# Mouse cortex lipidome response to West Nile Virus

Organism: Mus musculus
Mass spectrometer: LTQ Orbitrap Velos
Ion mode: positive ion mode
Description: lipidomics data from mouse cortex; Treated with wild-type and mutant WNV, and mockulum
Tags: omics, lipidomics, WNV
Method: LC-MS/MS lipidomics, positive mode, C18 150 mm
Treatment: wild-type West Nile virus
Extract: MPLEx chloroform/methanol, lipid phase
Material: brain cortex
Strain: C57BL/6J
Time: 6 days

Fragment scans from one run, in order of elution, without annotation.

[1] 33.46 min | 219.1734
<mz>89.118 121.056 123.103 145.053 149.098 163.067 177.176 201.044 202.901</mz>
<intensity>80 84 106 71 121 999 164 67 52</intensity>

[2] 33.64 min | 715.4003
<mz>547.215 603.277 659.340 715.402</mz>
<intensity>129 720 213 999</intensity>

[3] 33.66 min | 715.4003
<mz>603.330 659.387</mz>
<intensity>110 999</intensity>

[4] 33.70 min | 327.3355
<mz>98.984 109.101 123.080 128.954 153.069 164.920 174.992 215.070 229.099 233.035 251.047 266.987 309.067 310.310</mz>
<intensity>999 48 51 61 95 189 105 56 49 169 75 55 42 70</intensity>

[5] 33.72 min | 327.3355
<mz>175.038 239.178 250.979 253.210 266.923 268.249 271.155 281.259 285.158 295.065 309.293</mz>
<intensity>88 51 999 84 83 40 60 255 83 40 129</intensity>

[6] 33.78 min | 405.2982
<mz>85.014 99.027 123.161 169.999 208.171 247.055 261.255 265.205 275.145 279.124 281.187 288.858 305.295 307.177 320.025 322.199 341.185 349.340 359.424 369.350 387.235 388.333</mz>
<intensity>174 93 112 85 162 173 124 178 485 233 97 133 122 165 999 470 139 125 138 246 743 583</intensity>

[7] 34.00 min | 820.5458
<mz>184.015 635.532 637.650 679.649 697.588 761.630 777.528 802.632</mz>
<intensity>999 47 44 109 42 121 71 188</intensity>

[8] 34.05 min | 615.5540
<mz>100.059 127.074 133.152 140.909 219.880 220.129 237.219 255.096 276.336 297.131 319.301 334.236 513.208</mz>
<intensity>458 480 493 500 547 657 568 558 522 518 498 999 502</intensity>

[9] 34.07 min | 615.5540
<mz>278.182 297.352 309.175 333.411 334.294 335.159 348.979 389.269 392.215 410.323 462.949 503.180 520.512 541.390 555.489 557.532 558.908 560.334 585.184 597.418 598.517 606.979</mz>
<intensity>285 71 157 71 266 70 67 97 92 78 248 105 89 152 101 999 128 163 107 595 231 201</intensity>

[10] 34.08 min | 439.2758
<mz>219.174 221.110 439.276</mz>
<intensity>137 999 260</intensity>

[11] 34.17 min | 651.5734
<mz>186.091 205.025 256.156 280.215 293.210 296.151 339.722 341.266 354.327 566.271 578.624 580.691 593.428 595.582 596.623 597.584 598.594 613.625 615.460 616.500 633.424 634.536</mz>
<intensity>140 91 194 384 124 210 100 418 300 128 236 117 438 502 207 422 95 378 672 125 999 711</intensity>

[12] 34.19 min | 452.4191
<mz>113.150 228.268 258.227 309.183 318.172 323.233 326.347 355.169 378.291 380.394 389.248 393.444 394.257 407.390 409.354 411.310 416.474 417.392 422.778 434.410 435.335 436.206</mz>
<intensity>60 71 60 69 92 63 99 68 123 84 63 70 227 491 91 93 115 129 100 999 980 85</intensity>

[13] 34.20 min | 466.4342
<mz>99.044 128.954 187.231 230.239 241.166 294.315 418.195</mz>
<intensity>225 923 209 234 215 999 238</intensity>

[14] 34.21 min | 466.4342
<mz>97.107 123.088 133.050 183.065 260.185 348.270 354.263 377.082 380.932 384.891 402.374 403.338 406.419 408.472 411.224 413.343 421.360 431.448 432.529 435.499 448.369 449.373</mz>
<intensity>44 45 42 56 54 100 50 64 145 59 71 62 111 115 92 50 399 64 46 113 999 247</intensity>

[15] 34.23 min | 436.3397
<mz>98.984 111.119 136.168 149.023 154.122 155.106 155.126 171.149 176.166 210.950 212.947 360.060 365.993</mz>
<intensity>999 71 73 535 262 161 96 198 68 103 107 89 76</intensity>

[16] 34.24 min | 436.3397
<mz>322.934 324.299 324.972 391.307 419.396</mz>
<intensity>53 42 82 999 56</intensity>

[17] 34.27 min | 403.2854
<mz>170.059 206.038 320.214 386.281</mz>
<intensity>100 248 521 999</intensity>

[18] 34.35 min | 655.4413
<mz>267.265 325.261 349.012 353.163 359.244 381.208 437.231 447.187 448.187 449.197 543.333 557.471 559.850 567.462 570.241 584.651 599.220 610.983 619.520 623.283 637.485 638.336</mz>
<intensity>124 167 140 125 144 147 123 356 999 887 213 142 153 187 532 116 882 187 119 131 532 404</intensity>

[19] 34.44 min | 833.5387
<mz>184.061 387.097 405.298 435.280 527.431 620.347 644.511 646.660 648.663 649.313 692.698 746.519 747.991 748.699 770.797 774.481 775.314 789.390 790.420 802.522 815.634 816.586</mz>
<intensity>177 109 119 97 108 109 91 110 320 150 215 999 144 116 188 107 241 108 166 93 835 101</intensity>

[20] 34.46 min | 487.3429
<mz>205.970 208.014 348.288 386.347 404.248 424.398 431.229 442.452 469.314 470.316 471.320</mz>
<intensity>43 75 359 67 228 55 41 69 607 999 149</intensity>

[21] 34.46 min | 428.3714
<mz>98.984 111.044 112.047 114.005 117.041 128.956 129.054 129.100 130.057 130.162 201.774 208.952 233.791 283.314 309.281 411.970</mz>
<intensity>999 509 199 117 109 108 350 99 133 124 115 448 107 118 140 121</intensity>

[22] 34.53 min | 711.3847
<mz>199.247 292.172 385.409 441.220 453.108 537.414 539.806 590.532 592.568 600.866 612.664 613.594 623.432 626.392 628.843 653.394 666.156 678.717 692.489 693.412 695.045 702.328</mz>
<intensity>76 76 67 91 56 91 67 181 84 74 89 445 88 84 68 999 370 58 102 154 61 127</intensity>

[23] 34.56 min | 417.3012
<mz>170.035 206.014 278.234 334.209 400.249 400.932</mz>
<intensity>108 244 49 527 999 58</intensity>

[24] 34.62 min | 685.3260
<mz>332.142 341.034 342.075 345.307 355.115 356.182 365.186 429.147 430.121 445.030 531.421 542.365 544.713 600.103 623.040 627.589 642.494 649.679 654.545 666.254 667.033 667.884</mz>
<intensity>75 136 81 68 149 120 52 338 999 61 65 70 57 83 54 90 54 67 53 63 62 262</intensity>

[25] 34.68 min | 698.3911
<mz>252.248 398.202 508.469 517.344 519.802 526.377 535.724 550.261 574.522 578.029 578.736 599.549 600.514 601.117 612.998 634.560 637.283 642.401 653.161 653.791 654.652 681.522</mz>
<intensity>57 43 56 42 92 54 72 60 62 105 137 674 999 43 64 78 49 106 65 54 118 148</intensity>

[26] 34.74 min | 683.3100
<mz>215.172 223.256 341.194 349.352 462.366 480.484 498.598 547.537 563.747 580.018 585.516 598.030 605.280 609.456 620.836 625.231 637.820 638.680 640.474 664.574 665.499 666.306</mz>
<intensity>323 253 227 231 279 279 219 231 251 199 810 783 208 371 254 332 623 431 273 282 975 999</intensity>

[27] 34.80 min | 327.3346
<mz>98.984 174.991 233.035</mz>
<intensity>999 136 361</intensity>

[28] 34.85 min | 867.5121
<mz>293.273 311.272 367.220 385.334 387.308 483.327 677.562 682.660 695.645 713.528 747.606 757.572 769.552 775.716 777.761 779.496 780.861 782.634 824.483 831.657 849.536 850.525</mz>
<intensity>86 93 70 999 67 180 94 81 512 143 140 67 149 64 87 59 93 124 59 150 911 78</intensity>

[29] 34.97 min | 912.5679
<mz>124.937 142.947 176.992 373.211 385.273 509.203 510.206 527.213 528.216 583.241 584.241 825.549</mz>
<intensity>104 45 124 98 117 999 929 512 554 53 54 79</intensity>

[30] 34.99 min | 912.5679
<mz>385.284 509.221 510.241 511.289 825.691 867.645</mz>
<intensity>341 999 637 83 61 41</intensity>

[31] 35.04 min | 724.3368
<mz>379.346 397.349 424.081 437.291 497.384 505.092 582.657 603.536 625.474 626.498 636.332 637.315 639.332 649.666 664.800 678.556 679.434 705.989 706.884 715.959</mz>
<intensity>40 41 47 47 57 72 79 129 999 346 43 44 51 42 83 50 42 161 124 66</intensity>

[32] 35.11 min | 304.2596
<mz>97.085 165.011 174.033 189.181 202.124 210.197 215.164 223.110 230.273 234.120 241.070 244.163 246.225 248.188 259.186 263.028 268.242 269.245 286.146 287.236 304.257</mz>
<intensity>16 22 16 44 26 59 18 15 77 43 23 85 62 51 90 37 33 95 98 281 999</intensity>

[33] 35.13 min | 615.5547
<mz>332.259 333.180 357.244 365.204 369.390 385.260 427.287 487.460 515.388 517.207 527.453 533.246 555.261 556.447 557.500 560.276 568.440 571.419 577.555 581.114 597.609 598.448</mz>
<intensity>76 180 144 89 81 122 122 95 85 171 110 141 230 121 270 100 148 109 188 146 999 481</intensity>

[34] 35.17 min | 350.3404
<mz>137.118 142.077 168.132 170.150 177.031 182.171 183.170 198.251 203.097 226.177 238.289 247.211 263.139 265.266 266.159 292.025 294.196 305.309 306.194 315.252 332.243 333.257</mz>
<intensity>99 76 165 171 112 78 93 77 144 95 102 376 132 431 335 71 134 100 86 494 278 999</intensity>

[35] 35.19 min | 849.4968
<mz>293.317 311.195 385.286 389.451 463.318 465.372 552.251 581.278 635.889 664.582 677.533 695.667 751.708 757.523 761.693 775.737 789.654 790.655 805.844 806.670 813.747 831.545</mz>
<intensity>81 162 999 80 82 353 120 96 103 212 73 96 154 90 118 233 129 288 146 155 124 718</intensity>

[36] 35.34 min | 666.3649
<mz>223.052 271.205 279.114 335.177 433.153 453.122 509.185 510.188 565.247 621.310 622.314</mz>
<intensity>52 84 109 119 73 100 456 86 146 999 269</intensity>

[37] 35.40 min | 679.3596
<mz>307.138 316.927 323.391 336.257 341.184 507.281 537.193 538.707 563.112 566.365 574.626 595.250 607.535 608.291 618.124 619.252 621.339 634.819 635.560 654.117 661.533 662.489</mz>
<intensity>343 378 322 396 234 378 314 516 384 293 637 999 421 334 519 800 341 690 345 419 546 605</intensity>

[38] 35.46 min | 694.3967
<mz>260.239 263.771 307.214 317.203 342.042 354.234 367.231 491.598 544.486 551.307 552.508 574.546 597.571 598.423 610.109 621.372 637.553 638.504 651.300 653.418 676.659 677.278</mz>
<intensity>134 241 116 122 281 185 166 186 231 292 70 151 83 64 82 286 801 999 257 118 378 185</intensity>

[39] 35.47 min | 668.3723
<mz>223.051 224.055 271.204 272.208 279.114 280.117 281.119 433.151 434.156 435.158 454.124 455.128 510.187 511.190 567.255 622.311 623.314</mz>
<intensity>122 108 50 69 89 96 48 72 157 140 140 116 214 339 45 111 999</intensity>

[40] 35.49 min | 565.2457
<mz>215.078 271.159 279.071 335.137 453.121 509.157</mz>
<intensity>41 123 56 202 75 999</intensity>

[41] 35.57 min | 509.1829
<mz>223.014 279.121 397.082 453.142</mz>
<intensity>129 77 44 999</intensity>

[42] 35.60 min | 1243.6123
<mz>291.910 433.185 511.309 621.385 622.396 623.276 624.320 1185.593</mz>
<intensity>62 66 50 999 661 382 184 263</intensity>

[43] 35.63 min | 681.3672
<mz>259.129 281.101 299.246 341.320 342.316 399.141 496.500 539.572 551.137 556.376 601.583 617.497 626.488 639.295 681.377</mz>
<intensity>444 98 205 246 155 72 62 280 223 60 48 83 119 80 999</intensity>

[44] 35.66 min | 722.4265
<mz>294.330 504.274 623.569 662.998</mz>
<intensity>999 662 151 287</intensity>

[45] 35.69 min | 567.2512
<mz>159.081 215.143 216.146 217.150 223.051 224.054 225.058 271.204 272.208 273.211 279.114 280.117 281.120 377.089 378.093 379.097 454.127 455.126 509.171 510.189 511.190 567.253</mz>
<intensity>32 55 77 40 122 80 46 50 47 74 66 120 67 83 157 109 66 160 45 110 377 999</intensity>

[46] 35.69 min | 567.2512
<mz>272.196 273.174 336.216 337.244 378.096 379.138 454.184 455.122 510.237 511.203</mz>
<intensity>59 83 78 50 73 102 70 82 282 999</intensity>

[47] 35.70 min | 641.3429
<mz>341.273 395.176 580.896</mz>
<intensity>691 999 272</intensity>

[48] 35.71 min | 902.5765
<mz>574.518 619.345 716.687 815.592 816.581 842.980 845.395 867.635 874.133 895.042</mz>
<intensity>71 117 148 999 201 310 58 280 53 51</intensity>

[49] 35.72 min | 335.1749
<mz>193.144 205.062 213.244 215.115 223.033 243.158 271.165 277.104 279.094 281.154</mz>
<intensity>55 45 62 50 222 650 453 119 999 99</intensity>

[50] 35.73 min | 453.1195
<mz>159.080 175.016 223.052 241.062 279.115 297.125 397.060 453.122</mz>
<intensity>65 55 999 312 115 66 479 585</intensity>

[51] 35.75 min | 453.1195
<mz>223.010 279.101 397.061</mz>
<intensity>257 77 999</intensity>

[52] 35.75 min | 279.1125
<mz>205.075 206.172 215.190 223.057</mz>
<intensity>178 41 80 999</intensity>

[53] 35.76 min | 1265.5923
<mz>643.340 644.300 645.498</mz>
<intensity>494 999 501</intensity>

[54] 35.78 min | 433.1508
<mz>245.001 279.019 321.005 377.132</mz>
<intensity>122 233 346 999</intensity>

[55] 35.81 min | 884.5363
<mz>127.850 181.904 184.073 201.108 264.988 277.812 331.960 339.859 447.837 454.112 482.207 498.976 508.749 510.169 638.606 656.244 700.593 709.352 797.507 798.023 825.264 855.319</mz>
<intensity>54 59 999 53 175 61 54 72 69 70 59 56 70 80 67 65 59 53 169 56 134 54</intensity>

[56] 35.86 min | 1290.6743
<mz>721.377 995.539 1009.323 1114.496 1192.864 1205.393 1216.071 1216.963 1218.235 1237.161 1239.553 1241.032 1244.343 1248.370 1255.949 1260.080 1263.959 1272.667</mz>
<intensity>330 262 333 137 178 688 76 387 62 359 155 268 429 427 196 124 99 999</intensity>

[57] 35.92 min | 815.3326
<mz>233.121 341.297 465.290 505.206 529.351 531.343 630.771 687.612 717.371 754.521 773.284 800.983</mz>
<intensity>166 921 999 324 174 193 124 420 318 375 705 192</intensity>

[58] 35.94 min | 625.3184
<mz>147.116 148.120 149.123 190.167 240.050 244.996 246.001 247.001 248.003 249.006 297.114 323.032 324.035 378.092 379.096 380.098 381.101 434.156 435.158 436.161 437.164 625.320</mz>
<intensity>129 140 58 22 18 47 35 101 45 23 27 36 34 24 65 73 32 58 233 406 266 999</intensity>

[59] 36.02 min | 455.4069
<mz>159.080 175.015 223.051 224.054 225.057 241.062 242.065 243.067 279.114 280.117 281.119 298.126 299.131 398.062 399.064 400.065</mz>
<intensity>50 49 899 814 677 223 268 227 86 78 123 41 93 278 999 64</intensity>

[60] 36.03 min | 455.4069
<mz>223.009 224.131 225.124 398.125 399.070 400.048</mz>
<intensity>72 90 82 198 999 43</intensity>

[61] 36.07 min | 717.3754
<mz>97.076 128.983 163.111 177.091 179.107 181.035 184.073 209.768 217.157 219.173 237.166 550.526 571.633 650.354</mz>
<intensity>85 47 110 98 154 53 133 57 317 999 58 51 50 48</intensity>

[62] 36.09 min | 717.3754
<mz>170.092 250.972 290.119 293.184 338.197 378.000 405.371 463.235 478.193 482.423 489.233 509.273 513.157 523.295 530.292 589.363 631.734 659.073 673.839 675.035 685.965 699.888</mz>
<intensity>999 329 360 673 358 957 427 646 672 950 475 584 456 546 556 733 360 582 525 454 391 516</intensity>

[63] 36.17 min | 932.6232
<mz>286.995 393.106 497.387 547.541 566.270 582.352 612.178 621.425 622.934 687.584 761.435 771.655 789.906 812.633 845.108 845.792 846.733 847.400 861.912 888.567 914.622 915.428</mz>
<intensity>378 216 235 227 275 215 298 691 335 217 302 222 248 278 243 500 219 473 239 404 999 316</intensity>
